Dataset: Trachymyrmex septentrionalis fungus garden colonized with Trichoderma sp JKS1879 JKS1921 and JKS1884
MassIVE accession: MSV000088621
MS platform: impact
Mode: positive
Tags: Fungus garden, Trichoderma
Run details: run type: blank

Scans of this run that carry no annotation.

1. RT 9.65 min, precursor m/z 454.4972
(135.1154, 10)
(282.2810, 10)
(282.3136, 32)
(283.3181, 14)
(289.1282, 11)
(300.2461, 24)
(300.3253, 999)
(301.3285, 225)
(302.3338, 13)
(303.3427, 11)
(338.3705, 17)
(369.1702, 11)
(452.5148, 129)

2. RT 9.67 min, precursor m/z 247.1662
(107.0651, 194)
(108.0645, 54)
(124.0619, 41)
(124.0918, 999)
(148.0923, 254)
(165.1125, 117)
(172.0911, 48)
(177.1097, 49)
(184.0877, 37)
(190.1187, 36)
(207.1462, 44)

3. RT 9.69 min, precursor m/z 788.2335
(104.1109, 44)
(121.1015, 61)
(124.0911, 90)
(146.9847, 38)
(149.1284, 45)
(164.0083, 69)
(181.1657, 49)
(184.0754, 999)
(185.0788, 250)
(204.1535, 38)
(208.0010, 39)
(223.0649, 128)
(241.1961, 47)
(245.1970, 51)
(267.0284, 51)
(285.0127, 66)
(293.2019, 44)
(293.2400, 59)
(299.0669, 61)
(303.0156, 41)
(303.1254, 43)
(355.0706, 133)
(359.0303, 56)
(371.1062, 104)
(372.1057, 47)
(373.0756, 45)
(430.0922, 75)
(505.2697, 41)
(505.3595, 37)
(603.5327, 89)
(604.5251, 45)
(649.5371, 59)
(729.5715, 37)
(786.1977, 47)
(786.5784, 56)

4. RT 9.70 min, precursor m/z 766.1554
(164.0065, 32)
(167.0561, 54)
(184.0752, 284)
(223.0654, 115)
(224.0623, 74)
(225.0612, 116)
(226.0441, 47)
(227.0378, 25)
(268.9934, 28)
(285.0103, 67)
(286.0142, 30)
(287.0073, 47)
(299.0616, 181)
(300.0638, 117)
(301.0652, 165)
(302.0651, 27)
(305.0038, 26)
(355.0709, 145)
(356.0716, 89)
(357.0667, 155)
(358.0704, 58)
(359.0212, 27)
(359.0573, 49)
(360.0279, 58)
(361.0204, 35)
(362.0260, 49)
(372.0980, 60)
(373.0954, 59)
(374.0752, 32)
(376.0756, 37)
(429.0923, 28)
(430.0867, 32)
(431.0799, 45)
(432.0868, 28)
(627.5278, 45)
(766.1585, 999)

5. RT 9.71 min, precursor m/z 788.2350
(111.1215, 63)
(164.0096, 67)
(167.0599, 176)
(181.0736, 66)
(184.0742, 999)
(223.0666, 173)
(224.0642, 62)
(225.0418, 157)
(237.0793, 807)
(238.0823, 84)
(239.0954, 78)
(268.9748, 57)
(281.0516, 125)
(285.0093, 270)
(297.0802, 103)
(299.0609, 626)
(300.0624, 149)
(303.0172, 112)
(311.1003, 71)
(341.0102, 123)
(354.9963, 61)
(355.0684, 743)
(356.0725, 183)
(357.0611, 56)
(359.0275, 234)
(360.0307, 163)
(361.0287, 73)
(371.1005, 226)
(372.1005, 80)
(373.0768, 169)
(429.0911, 229)
(430.0823, 55)
(445.1201, 74)
(447.0988, 88)
(519.1448, 72)
(603.5348, 59)

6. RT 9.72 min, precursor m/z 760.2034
(164.0094, 36)
(167.0565, 96)
(184.0746, 178)
(223.0641, 788)
(224.0658, 348)
(225.0430, 383)
(226.0446, 117)
(227.0330, 42)
(281.0512, 109)
(282.0485, 58)
(285.0110, 398)
(286.0145, 97)
(287.0042, 82)
(297.0828, 101)
(299.0614, 799)
(300.0607, 290)
(301.0617, 122)
(303.0236, 206)
(304.0169, 52)
(305.0225, 41)
(341.0214, 55)
(355.0703, 999)
(356.0672, 367)
(357.0663, 164)
(359.0278, 277)
(360.0269, 55)
(361.0251, 70)
(371.0983, 291)
(372.1090, 76)
(373.0950, 120)
(374.0818, 49)
(375.0736, 41)
(429.0866, 144)
(430.0858, 47)
(431.0828, 60)
(504.1095, 42)

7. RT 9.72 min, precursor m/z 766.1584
(107.0900, 105)
(141.1361, 89)
(145.0979, 87)
(165.0163, 99)
(184.0766, 773)
(209.1324, 92)
(223.0712, 89)
(224.0712, 104)
(225.0578, 89)
(227.0473, 89)
(266.9990, 98)
(282.0704, 92)
(285.0118, 118)
(286.0185, 144)
(287.0155, 130)
(293.1708, 96)
(297.0809, 137)
(299.0695, 315)
(300.0652, 264)
(301.0578, 356)
(302.0609, 208)
(304.0337, 109)
(355.0704, 204)
(356.0601, 159)
(357.0549, 137)
(357.0851, 159)
(358.0652, 124)
(361.0276, 104)
(362.0255, 188)
(362.3164, 86)
(374.1003, 87)
(427.2039, 96)
(625.5143, 92)
(627.5386, 166)
(709.1812, 108)
(766.1575, 999)

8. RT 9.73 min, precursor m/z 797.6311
(135.1190, 67)
(167.0525, 72)
(175.0148, 69)
(184.0748, 92)
(195.0047, 131)
(195.1015, 201)
(196.0969, 135)
(224.0701, 84)
(227.0420, 97)
(237.1032, 78)
(240.0800, 79)
(265.2569, 106)
(285.0097, 89)
(299.0597, 78)
(302.0456, 81)
(313.1001, 63)
(356.0691, 117)
(357.0693, 167)
(358.0774, 72)
(360.0258, 77)
(363.0209, 84)
(364.0177, 72)
(373.0963, 76)
(375.0785, 75)
(375.1087, 64)
(488.2712, 69)
(493.3852, 112)
(494.3869, 63)
(515.3696, 285)
(516.3845, 65)
(625.5253, 96)
(626.5416, 80)
(713.5000, 70)
(783.5932, 80)
(795.2024, 817)
(797.6251, 999)

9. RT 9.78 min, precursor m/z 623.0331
(204.9734, 30)
(206.9720, 31)
(245.9358, 32)
(269.9394, 32)
(287.9455, 53)
(289.9448, 82)
(300.3254, 168)
(301.3271, 68)
(331.9539, 126)
(333.9530, 43)
(349.9617, 41)
(351.9589, 54)
(352.9456, 30)
(353.9583, 30)
(373.9664, 30)
(393.9718, 172)
(395.9620, 43)
(411.9829, 42)
(413.9707, 138)
(415.9727, 157)
(433.9833, 40)
(455.9875, 221)
(457.9823, 74)
(475.9960, 146)
(477.9903, 406)
(540.0054, 999)
(541.0083, 73)
(558.0168, 374)
(602.0117, 35)
(620.7047, 251)
(623.0314, 890)

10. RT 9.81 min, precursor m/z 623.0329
(204.9750, 48)
(248.9797, 47)
(274.9339, 46)
(287.9502, 73)
(289.9412, 103)
(290.9338, 48)
(300.3258, 244)
(311.9494, 41)
(329.9567, 55)
(331.9505, 164)
(333.9557, 44)
(351.9664, 67)
(353.9532, 95)
(371.9657, 58)
(391.9751, 52)
(393.9709, 258)
(395.9663, 48)
(411.9796, 39)
(413.9837, 137)
(415.9724, 167)
(416.9644, 41)
(455.9876, 237)
(457.9791, 82)
(475.9996, 209)
(476.9982, 48)
(477.9894, 324)
(478.9820, 40)
(494.0051, 80)
(520.0018, 49)
(540.0076, 999)
(541.0118, 84)
(558.0179, 270)
(559.0210, 58)
(620.6385, 42)
(620.7030, 291)
(623.0341, 889)

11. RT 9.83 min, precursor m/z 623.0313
(245.9398, 50)
(248.9758, 57)
(269.9403, 46)
(274.9359, 46)
(287.9451, 64)
(289.9413, 118)
(300.3276, 225)
(301.3333, 42)
(309.9481, 46)
(311.2988, 43)
(311.9447, 55)
(331.9552, 92)
(333.9541, 46)
(349.9601, 43)
(351.9619, 77)
(352.9510, 73)
(353.9551, 75)
(354.9351, 54)
(373.9602, 74)
(393.9694, 295)
(395.9674, 60)
(413.9749, 139)
(415.9761, 74)
(455.9841, 260)
(457.9793, 58)
(475.9962, 240)
(476.9870, 50)
(477.9886, 415)
(478.9822, 66)
(540.0057, 999)
(541.0113, 134)
(558.0183, 337)
(559.0263, 79)
(620.7068, 303)
(621.4202, 60)
(623.0311, 965)

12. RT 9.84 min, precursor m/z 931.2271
(223.0636, 43)
(224.0609, 26)
(225.0464, 25)
(226.0465, 21)
(285.0143, 37)
(287.0083, 24)
(299.0644, 69)
(300.0656, 32)
(301.0614, 47)
(302.0567, 24)
(303.0160, 16)
(355.0672, 138)
(356.0691, 122)
(357.0680, 141)
(358.0681, 90)
(359.0290, 95)
(359.0593, 34)
(360.0285, 68)
(361.0249, 74)
(362.0295, 25)
(363.0225, 23)
(364.0162, 23)
(371.0974, 41)
(372.1037, 34)
(373.0961, 62)
(374.0972, 51)
(375.0924, 18)
(376.0775, 18)
(430.0886, 45)
(431.0848, 55)
(432.0903, 36)
(447.1190, 20)
(449.1168, 20)
(845.6237, 25)
(929.2276, 994)
(931.2280, 999)

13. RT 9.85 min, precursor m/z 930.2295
(167.0572, 76)
(168.0577, 35)
(223.0641, 126)
(224.0656, 39)
(225.0448, 48)
(239.0962, 33)
(285.0096, 109)
(286.0090, 45)
(287.0048, 38)
(297.0844, 38)
(299.0613, 186)
(300.0624, 114)
(301.0614, 111)
(305.0169, 31)
(355.0685, 368)
(356.0706, 267)
(357.0678, 331)
(358.0678, 102)
(359.0269, 173)
(360.0288, 147)
(361.0250, 179)
(362.0248, 43)
(371.1009, 123)
(372.1039, 124)
(373.0968, 133)
(374.0979, 50)
(375.0777, 57)
(429.0847, 99)
(430.0878, 76)
(431.0860, 128)
(432.0872, 50)
(433.0863, 36)
(445.1180, 29)
(447.1119, 53)
(845.6292, 28)
(930.2302, 999)

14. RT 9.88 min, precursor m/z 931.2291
(223.0657, 67)
(224.0765, 31)
(225.0344, 28)
(227.0412, 39)
(239.0957, 34)
(241.0864, 34)
(285.0110, 51)
(287.0021, 43)
(299.0595, 70)
(300.0629, 132)
(301.0609, 118)
(302.0546, 30)
(317.2118, 34)
(355.0656, 94)
(356.0670, 104)
(357.0675, 168)
(358.0668, 111)
(359.0352, 88)
(359.0717, 49)
(360.0279, 72)
(361.0258, 93)
(362.0303, 79)
(372.0987, 34)
(373.0929, 46)
(375.0797, 67)
(401.2628, 28)
(429.0865, 58)
(430.0890, 41)
(431.0960, 69)
(432.0829, 69)
(433.0852, 40)
(845.6285, 102)
(846.6387, 46)
(915.7277, 46)
(929.2319, 999)
(931.2343, 802)

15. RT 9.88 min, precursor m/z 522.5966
(142.1622, 37)
(146.9167, 37)
(184.0767, 40)
(223.1256, 45)
(239.2371, 61)
(266.2775, 32)
(268.3041, 91)
(269.3031, 37)
(270.3270, 38)
(284.3008, 62)
(284.3345, 55)
(296.3308, 88)
(297.3401, 32)
(299.1739, 36)
(300.0576, 33)
(305.1940, 44)
(338.3830, 34)
(341.1061, 39)
(349.2282, 39)
(356.3898, 41)
(481.0410, 34)
(522.5969, 999)

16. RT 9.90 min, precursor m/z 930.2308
(123.1226, 102)
(147.0673, 102)
(167.0576, 191)
(223.0624, 317)
(224.0630, 116)
(239.0953, 189)
(285.0092, 167)
(299.0599, 277)
(300.0636, 189)
(301.0627, 152)
(303.0214, 120)
(355.0685, 600)
(356.0724, 685)
(357.0638, 285)
(358.0735, 122)
(359.0231, 140)
(359.0627, 113)
(360.0318, 102)
(361.0207, 184)
(362.0149, 149)
(373.0882, 280)
(375.0674, 101)
(376.0803, 115)
(419.0298, 99)
(431.0856, 145)
(432.1012, 120)
(513.3461, 139)
(613.4807, 105)
(635.4541, 142)
(694.5040, 101)
(845.6047, 242)
(846.6368, 212)
(846.6804, 118)
(847.6149, 98)
(915.7023, 210)
(930.2294, 999)

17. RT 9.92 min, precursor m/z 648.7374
(95.0890, 43)
(300.3386, 40)
(311.1536, 46)
(328.3461, 39)
(340.3882, 37)
(357.3975, 39)
(483.1733, 51)
(563.3412, 36)
(633.6718, 40)
(646.7382, 73)
(648.7331, 999)

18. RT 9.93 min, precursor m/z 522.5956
(99.0498, 38)
(119.9667, 61)
(125.0526, 50)
(162.0629, 38)
(174.1915, 58)
(184.8872, 61)
(224.1549, 48)
(234.9771, 38)
(240.2734, 42)
(244.2805, 43)
(255.2785, 43)
(265.1418, 40)
(267.2658, 69)
(268.2711, 73)
(268.3023, 142)
(270.3128, 54)
(271.2773, 53)
(282.3086, 48)
(284.3299, 78)
(296.3278, 231)
(321.1402, 53)
(340.4005, 55)
(506.5697, 53)
(520.5835, 134)
(522.5927, 999)

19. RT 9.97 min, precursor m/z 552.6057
(95.0908, 52)
(133.1065, 29)
(138.1401, 40)
(181.0532, 33)
(200.1989, 43)
(201.1318, 51)
(267.1896, 31)
(267.2431, 32)
(267.2693, 94)
(268.2724, 70)
(268.3075, 59)
(282.3150, 47)
(283.3094, 33)
(284.2966, 29)
(284.3344, 31)
(286.0214, 31)
(294.1304, 31)
(296.3291, 533)
(297.3351, 224)
(298.2663, 32)
(298.3082, 58)
(298.3457, 77)
(299.0668, 40)
(300.3273, 85)
(301.3182, 59)
(307.2699, 33)
(324.3626, 48)
(327.3316, 36)
(339.1814, 39)
(343.3418, 33)
(356.0730, 30)
(356.3906, 199)
(357.3922, 45)
(534.5809, 92)
(550.6249, 762)
(552.6055, 999)

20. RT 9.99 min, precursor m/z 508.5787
(101.0692, 6)
(256.2706, 8)
(256.3013, 40)
(257.3064, 8)
(284.3304, 32)
(338.3928, 9)
(340.3983, 10)
(356.3872, 202)
(357.3934, 54)
(506.5594, 12)
(508.5798, 999)

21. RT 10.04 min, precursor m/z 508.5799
(254.2449, 6)
(256.2976, 29)
(283.2623, 6)
(284.3321, 38)
(314.3378, 5)
(338.3770, 22)
(339.3779, 9)
(356.3867, 190)
(357.3905, 34)
(506.5579, 14)
(508.5794, 999)

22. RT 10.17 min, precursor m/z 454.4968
(119.9851, 50)
(184.9710, 45)
(191.0312, 56)
(200.2414, 47)
(220.0583, 55)
(239.9614, 59)
(240.2650, 44)
(282.3074, 80)
(283.3282, 43)
(300.2729, 68)
(300.3272, 999)
(301.3273, 245)
(302.3366, 58)
(356.3868, 122)
(357.3895, 55)
(363.2501, 43)
(372.9618, 52)
(452.2697, 58)
(452.4514, 47)
(452.5179, 430)

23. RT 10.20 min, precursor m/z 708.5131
(132.0729, 50)
(151.0814, 23)
(151.1592, 22)
(178.1735, 26)
(189.1632, 21)
(225.0430, 21)
(247.0275, 20)
(297.0919, 22)
(300.3300, 95)
(353.3577, 20)
(409.2735, 22)
(416.3063, 25)
(439.2030, 233)
(440.2084, 40)
(459.3412, 21)
(495.2674, 985)
(496.2691, 333)
(497.2751, 69)
(551.3278, 999)
(552.2368, 20)
(552.3260, 331)
(553.3275, 82)
(607.3909, 822)
(608.3958, 412)
(609.3969, 119)
(610.4159, 21)
(663.4584, 571)
(664.4578, 279)
(665.4651, 61)
(687.4274, 23)

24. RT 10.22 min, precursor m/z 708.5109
(383.1404, 42)
(439.1450, 10)
(439.2046, 191)
(440.2071, 40)
(495.2644, 911)
(496.2667, 264)
(497.2694, 44)
(551.3278, 999)
(552.3315, 328)
(553.3338, 66)
(607.3905, 710)
(608.3035, 12)
(608.3941, 319)
(609.3981, 55)
(663.4545, 369)
(664.4574, 159)
(665.4576, 39)

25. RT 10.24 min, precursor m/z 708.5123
(363.1715, 12)
(383.1382, 31)
(439.2039, 161)
(440.2035, 43)
(495.2651, 907)
(496.2672, 275)
(497.2730, 50)
(551.3275, 999)
(552.3330, 293)
(553.3354, 51)
(607.3904, 813)
(608.3935, 346)
(609.3963, 85)
(663.4537, 468)
(664.4566, 236)
(665.4627, 52)
(666.4681, 12)

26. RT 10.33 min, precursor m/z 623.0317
(227.9902, 59)
(245.9369, 86)
(248.9786, 82)
(269.9422, 77)
(282.3198, 75)
(287.9489, 108)
(289.9429, 115)
(290.9316, 87)
(291.9372, 64)
(292.9230, 96)
(300.2897, 77)
(300.3283, 584)
(301.3350, 101)
(331.9528, 115)
(333.9449, 73)
(353.9547, 77)
(373.9725, 57)
(393.9682, 312)
(394.9690, 75)
(395.9684, 91)
(413.9827, 224)
(415.9757, 105)
(416.9633, 68)
(455.9893, 214)
(457.9972, 72)
(475.9938, 144)
(477.0179, 64)
(477.9897, 603)
(479.0038, 71)
(540.0056, 999)
(540.9987, 123)
(558.0193, 415)
(559.0063, 59)
(620.7059, 565)
(621.4181, 114)
(623.0320, 915)

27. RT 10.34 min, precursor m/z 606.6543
(109.1042, 49)
(133.0892, 59)
(140.9742, 57)
(167.0585, 119)
(216.9510, 51)
(218.0590, 49)
(239.0932, 126)
(257.2399, 64)
(266.9925, 56)
(267.2657, 70)
(281.2532, 53)
(284.3299, 54)
(285.0039, 119)
(287.1216, 80)
(296.3274, 100)
(299.0659, 105)
(299.3073, 78)
(303.0248, 81)
(310.3098, 51)
(323.3006, 53)
(328.3435, 72)
(328.3642, 90)
(343.2154, 49)
(352.3969, 121)
(354.3736, 69)
(355.0655, 249)
(357.3838, 66)
(370.3748, 69)
(446.3347, 181)
(604.6017, 61)
(604.6700, 74)
(606.6531, 999)

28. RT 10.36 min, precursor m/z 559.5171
(132.9932, 20)
(227.0405, 23)
(249.1078, 20)
(307.1932, 16)
(312.3402, 16)
(335.0461, 17)
(557.3572, 18)
(559.5156, 999)

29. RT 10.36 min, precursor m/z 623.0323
(245.9314, 63)
(266.9894, 67)
(282.3182, 44)
(287.9424, 98)
(290.9312, 59)
(291.9445, 66)
(292.9429, 46)
(300.2953, 74)
(300.3269, 567)
(301.3271, 193)
(329.9557, 82)
(331.9511, 148)
(332.0238, 52)
(336.9236, 44)
(351.9602, 119)
(352.9417, 49)
(372.9453, 50)
(373.9613, 93)
(391.9674, 54)
(393.9698, 163)
(413.9756, 183)
(415.9753, 157)
(416.9454, 55)
(455.9864, 332)
(457.9496, 63)
(457.9857, 60)
(475.9947, 140)
(477.9899, 438)
(539.9520, 68)
(540.0056, 999)
(541.0069, 129)
(558.0144, 406)
(620.6235, 60)
(620.7064, 550)
(621.4251, 84)
(623.0392, 684)

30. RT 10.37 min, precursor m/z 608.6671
(123.0457, 69)
(149.0463, 155)
(167.0588, 146)
(209.1190, 69)
(239.0992, 417)
(267.0012, 78)
(267.2697, 58)
(268.9803, 68)
(279.2028, 72)
(282.2679, 63)
(285.0059, 130)
(287.0038, 75)
(294.3085, 96)
(296.3305, 262)
(299.0617, 211)
(300.0649, 66)
(301.3242, 68)
(303.0187, 65)
(323.3399, 111)
(326.3777, 81)
(328.3575, 133)
(336.3623, 60)
(339.3757, 64)
(345.9729, 103)
(352.3587, 96)
(352.3921, 136)
(355.0700, 375)
(356.0711, 142)
(357.3921, 60)
(419.0077, 85)
(420.0050, 60)
(471.2204, 61)
(549.2360, 64)
(578.1417, 61)
(606.6533, 999)
(608.6644, 725)

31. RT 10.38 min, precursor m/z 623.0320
(103.0118, 46)
(125.9903, 38)
(270.9218, 41)
(282.2797, 67)
(282.3151, 55)
(288.9311, 61)
(289.9427, 61)
(290.9246, 65)
(300.2859, 41)
(300.3282, 355)
(301.3280, 40)
(311.9416, 48)
(329.9535, 104)
(331.9509, 95)
(333.9519, 75)
(351.9571, 78)
(352.9498, 64)
(353.9563, 41)
(354.9406, 39)
(373.9540, 43)
(393.9691, 194)
(413.9772, 142)
(415.9742, 134)
(455.9853, 185)
(457.9813, 46)
(475.9964, 244)
(477.9880, 314)
(479.0007, 54)
(494.0158, 52)
(540.0059, 999)
(541.0143, 164)
(558.0112, 194)
(620.6550, 46)
(620.7043, 291)
(621.4210, 55)
(623.0368, 709)

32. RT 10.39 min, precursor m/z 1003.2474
(167.0572, 122)
(223.0652, 298)
(224.0640, 87)
(225.0473, 161)
(239.0981, 93)
(281.0492, 80)
(285.0106, 183)
(286.0104, 55)
(287.0091, 75)
(297.0837, 107)
(298.0770, 59)
(299.0605, 758)
(300.0605, 234)
(301.0600, 190)
(303.0260, 75)
(341.0107, 54)
(355.0685, 999)
(356.0703, 506)
(357.0664, 552)
(358.0656, 90)
(359.0287, 557)
(360.0252, 375)
(361.0228, 198)
(371.0989, 427)
(372.1016, 339)
(373.0958, 250)
(374.0948, 132)
(375.0789, 98)
(429.0866, 290)
(430.0904, 279)
(431.0837, 172)
(432.0825, 64)
(445.1235, 115)
(446.1184, 112)
(447.1146, 91)
(1003.2466, 947)

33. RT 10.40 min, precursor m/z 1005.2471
(167.0569, 37)
(223.0658, 70)
(225.0488, 57)
(239.0946, 30)
(285.0025, 41)
(286.0081, 31)
(297.0848, 33)
(298.0794, 46)
(299.0576, 96)
(300.0637, 112)
(301.0572, 92)
(355.0675, 187)
(356.0712, 218)
(357.0661, 194)
(358.0695, 96)
(359.0279, 121)
(360.0279, 86)
(361.0277, 165)
(362.0262, 44)
(371.0972, 59)
(372.0981, 92)
(373.1031, 94)
(374.0916, 68)
(375.0863, 79)
(417.0289, 38)
(429.0866, 68)
(430.0914, 69)
(431.0858, 141)
(432.0826, 49)
(445.1255, 29)
(446.1172, 74)
(447.1152, 44)
(448.1107, 37)
(505.1130, 39)
(1003.2476, 999)
(1005.2484, 850)

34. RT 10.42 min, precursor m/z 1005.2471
(167.0599, 109)
(169.0630, 86)
(281.0526, 92)
(285.0095, 72)
(298.0766, 108)
(299.0668, 200)
(300.0625, 113)
(301.0625, 69)
(302.0529, 65)
(355.0712, 443)
(356.0708, 278)
(357.0665, 372)
(358.0647, 205)
(359.0398, 65)
(359.0681, 95)
(360.0254, 140)
(360.0672, 110)
(361.0270, 175)
(362.0304, 132)
(371.0989, 132)
(372.0979, 188)
(373.0992, 182)
(374.0991, 78)
(375.0936, 67)
(376.0832, 78)
(377.0715, 72)
(417.0380, 84)
(429.0933, 84)
(430.0826, 71)
(431.0851, 138)
(433.0780, 78)
(445.1178, 62)
(448.1195, 86)
(505.1028, 72)
(1003.2458, 999)
(1005.2493, 969)

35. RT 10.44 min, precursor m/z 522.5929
(113.0669, 37)
(117.9637, 34)
(181.0815, 31)
(211.0980, 39)
(234.0537, 34)
(239.2287, 52)
(242.2607, 43)
(242.2806, 40)
(243.9396, 30)
(254.2822, 38)
(259.0991, 31)
(267.2659, 82)
(268.3028, 126)
(269.2987, 38)
(270.3070, 71)
(282.3112, 47)
(284.3253, 45)
(296.3298, 95)
(297.3380, 36)
(300.3216, 64)
(311.2941, 33)
(316.2132, 36)
(328.3192, 33)
(328.3634, 35)
(352.3585, 96)
(370.3397, 46)
(370.3736, 40)
(379.3352, 30)
(381.0055, 32)
(419.3319, 29)
(463.2601, 31)
(506.5629, 51)
(507.5512, 37)
(520.5256, 30)
(520.5778, 90)
(522.5931, 999)

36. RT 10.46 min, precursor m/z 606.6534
(133.9713, 46)
(165.0969, 55)
(167.0615, 87)
(221.0834, 64)
(267.1667, 47)
(267.2761, 92)
(281.0460, 43)
(281.2904, 58)
(282.3200, 65)
(285.0080, 87)
(289.1653, 42)
(296.3230, 77)
(299.0709, 62)
(308.0772, 42)
(318.0101, 49)
(319.1445, 48)
(323.1508, 48)
(323.3316, 48)
(328.3496, 52)
(352.3965, 143)
(355.0757, 76)
(356.3939, 152)
(418.9631, 46)
(588.6313, 45)
(590.6558, 78)
(603.4109, 60)
(604.4208, 68)
(604.6532, 43)
(606.6540, 999)

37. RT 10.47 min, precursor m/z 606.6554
(135.1192, 65)
(239.0973, 69)
(266.2569, 75)
(266.9918, 49)
(282.3076, 145)
(283.2678, 43)
(284.3172, 43)
(296.3283, 75)
(299.0681, 71)
(301.3241, 64)
(323.3020, 58)
(328.3527, 64)
(340.3911, 73)
(352.4036, 71)
(354.3790, 50)
(355.0686, 99)
(356.0929, 47)
(406.4232, 55)
(408.4688, 49)
(604.6323, 47)
(606.6561, 999)

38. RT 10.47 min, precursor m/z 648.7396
(187.1171, 41)
(206.0064, 44)
(291.1078, 47)
(301.1644, 49)
(322.3197, 38)
(326.3714, 83)
(340.3933, 66)
(559.4169, 58)
(606.9821, 41)
(646.7379, 57)
(648.7394, 999)

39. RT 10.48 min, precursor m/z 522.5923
(95.0850, 44)
(151.0789, 35)
(151.1498, 36)
(181.1454, 35)
(239.2362, 59)
(268.2977, 39)
(270.2977, 46)
(282.3121, 36)
(284.2909, 44)
(287.1585, 33)
(296.3358, 67)
(298.3454, 33)
(317.0010, 33)
(344.3535, 31)
(352.3526, 50)
(428.2316, 36)
(437.9258, 32)
(506.5724, 47)
(507.5696, 35)
(520.5853, 93)
(522.5945, 999)

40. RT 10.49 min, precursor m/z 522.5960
(95.0927, 74)
(109.1045, 42)
(135.9748, 36)
(167.0342, 38)
(197.0173, 42)
(205.1261, 44)
(242.2874, 41)
(254.2912, 46)
(260.2245, 43)
(268.2999, 71)
(269.3205, 44)
(270.3099, 54)
(282.3126, 61)
(284.3429, 56)
(296.3290, 205)
(310.3433, 71)
(352.3591, 71)
(356.3893, 36)
(370.3621, 78)
(419.3763, 39)
(429.1978, 39)
(507.5542, 38)
(520.5818, 103)
(522.5953, 999)
